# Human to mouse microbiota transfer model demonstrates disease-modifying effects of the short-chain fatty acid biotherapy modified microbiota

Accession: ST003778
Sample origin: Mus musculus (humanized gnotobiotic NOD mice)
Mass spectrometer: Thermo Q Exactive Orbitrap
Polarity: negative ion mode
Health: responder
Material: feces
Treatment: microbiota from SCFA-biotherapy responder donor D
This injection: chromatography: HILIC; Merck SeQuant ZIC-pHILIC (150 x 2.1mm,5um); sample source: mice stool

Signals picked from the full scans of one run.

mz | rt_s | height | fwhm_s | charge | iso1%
259.082 | 889 | 6.4e5 | 24 | - | -
213.017 | 889 | 3.9e5 | 17 | - | -
317.087 | 889 | 3.5e5 | 26 | - | -
272.062 | 889 | 2.7e5 | 16 | - | -
354.104 | 889 | 2.6e5 | 32 | - | -
146.061 | 890 | 9.2e5 | 17 | - | -
244.046 | 890 | 5.8e5 | 29 | - | -
245.078 | 890 | 5.2e5 | 17 | - | -
293.099 | 890 | 5.0e5 | 14 | - | -
416.119 | 890 | 4.7e5 | 28 | - | -
291.072 | 890 | 3.4e5 | 44 | - | -
420.133 | 890 | 3.1e5 | 29 | - | -
458.150 | 890 | 3.0e5 | 26 | - | -
347.121 | 890 | 2.7e5 | 22 | - | -
384.095 | 890 | 2.6e5 | 24 | - | -
234.062 | 891 | 2.4e6 | 23 | - | -
146.058 | 891 | 1.4e6 | 22 | - | -
146.071 | 891 | 5.8e5 | 6 | - | -
325.035 | 891 | 4.6e5 | 16 | - | -
361.125 | 891 | 4.1e5 | 27 | - | -
311.099 | 891 | 3.7e5 | 24 | - | -
280.049 | 891 | 2.9e5 | 24 | - | -
287.077 | 892 | 2.3e6 | 37 | - | -
150.023 | 892 | 1.5e6 | 20 | - | -
202.003 | 892 | 1.3e6 | 20 | - | -
271.057 | 892 | 1.2e6 | 17 | - | -
301.053 | 892 | 1.1e6 | 20 | - | -
290.070 | 892 | 9.1e5 | 20 | - | -
228.051 | 892 | 7.1e5 | 35 | - | -
276.072 | 892 | 6.2e5 | 49 | - | -
415.183 | 892 | 5.9e5 | 39 | - | -
199.061 | 892 | 5.4e5 | 36 | - | -
184.062 | 892 | 5.2e5 | 16 | - | -
153.055 | 892 | 5.2e5 | 26 | - | -
227.056 | 892 | 4.7e5 | 34 | - | -
186.026 | 892 | 4.2e5 | 19 | - | -
312.120 | 892 | 3.8e5 | 17 | - | -
204.088 | 892 | 3.3e5 | 19 | - | -
258.061 | 892 | 3.1e5 | 18 | - | -
308.044 | 892 | 2.9e5 | 13 | - | -
251.056 | 892 | 2.5e5 | 22 | - | -
152.060 | 892 | 2.5e6 | 17 | - | -
304.103 | 892 | 2.2e6 | 40 | 1 | 16
184.001 | 892 | 1.4e6 | 17 | - | -
273.061 | 892 | 1.4e6 | 46 | - | -
222.044 | 892 | 1.1e6 | 41 | - | -
147.043 | 892 | 9.5e5 | 16 | - | -
300.049 | 892 | 9.4e5 | 13 | - | -
208.020 | 892 | 5.0e5 | 50 | - | -
257.125 | 892 | 4.8e5 | 15 | - | -
330.096 | 892 | 4.8e5 | 21 | - | -
129.019 | 892 | 3.8e5 | 26 | - | -
329.109 | 892 | 3.4e5 | 13 | - | -
92.047 | 892 | 3.3e5 | 16 | - | -
290.045 | 892 | 3.1e5 | 29 | - | -
290.101 | 892 | 3.1e5 | 12 | - | -
371.157 | 892 | 3.0e5 | 37 | - | -
453.102 | 892 | 2.9e5 | 8 | - | -
326.109 | 893 | 1.9e6 | 36 | - | -
232.046 | 893 | 1.6e6 | 18 | - | -
246.061 | 893 | 9.5e5 | 37 | - | -
335.146 | 893 | 7.3e5 | 18 | - | -
241.002 | 893 | 5.5e5 | 18 | - | -
286.060 | 893 | 5.5e5 | 62 | - | -
331.054 | 893 | 4.3e5 | 5 | - | -
356.098 | 893 | 4.2e5 | 27 | - | -
337.062 | 893 | 3.8e5 | 18 | - | -
310.056 | 893 | 3.3e5 | 13 | - | -
451.157 | 893 | 2.9e5 | 10 | - | -
356.120 | 893 | 2.5e5 | 12 | - | -
224.067 | 894 | 1.8e6 | 17 | - | -
146.029 | 894 | 1.1e6 | 11 | - | -
272.125 | 894 | 6.3e5 | 20 | - | -
331.046 | 894 | 4.5e5 | 12 | - | -
297.146 | 894 | 4.1e5 | 15 | - | -
248.023 | 894 | 3.5e5 | 17 | - | -
428.141 | 894 | 2.5e5 | 17 | - | -
146.034 | 895 | 1.8e6 | 15 | - | -
297.083 | 895 | 8.2e5 | 16 | - | -
280.092 | 895 | 4.8e5 | 27 | - | -
288.070 | 895 | 2.9e5 | 14 | - | -
231.062 | 895 | 2.8e5 | 33 | - | -
320.098 | 895 | 2.7e5 | 51 | - | -
137.024 | 895 | 2.6e5 | 30 | - | -
146.055 | 896 | 1.3e6 | 18 | - | -
223.028 | 896 | 5.4e5 | 24 | - | -
169.031 | 896 | 5.0e5 | 25 | - | -
430.230 | 896 | 4.0e5 | 15 | - | -
303.072 | 897 | 1.9e6 | 19 | 1 | 20
348.091 | 897 | 1.2e6 | 35 | 1 | 20
308.099 | 897 | 9.5e5 | 22 | - | -
355.150 | 897 | 6.4e5 | 13 | - | -
280.105 | 897 | 4.1e5 | 16 | - | -
131.035 | 898 | 2.2e6 | 41 | - | -
488.162 | 898 | 1.4e6 | 13 | - | -
290.088 | 898 | 6.9e5 | 32 | - | -
263.060 | 898 | 6.3e5 | 21 | - | -
340.125 | 898 | 3.5e5 | 53 | - | -
317.147 | 898 | 3.1e5 | 17 | - | -
219.051 | 899 | 6.8e5 | 29 | - | -
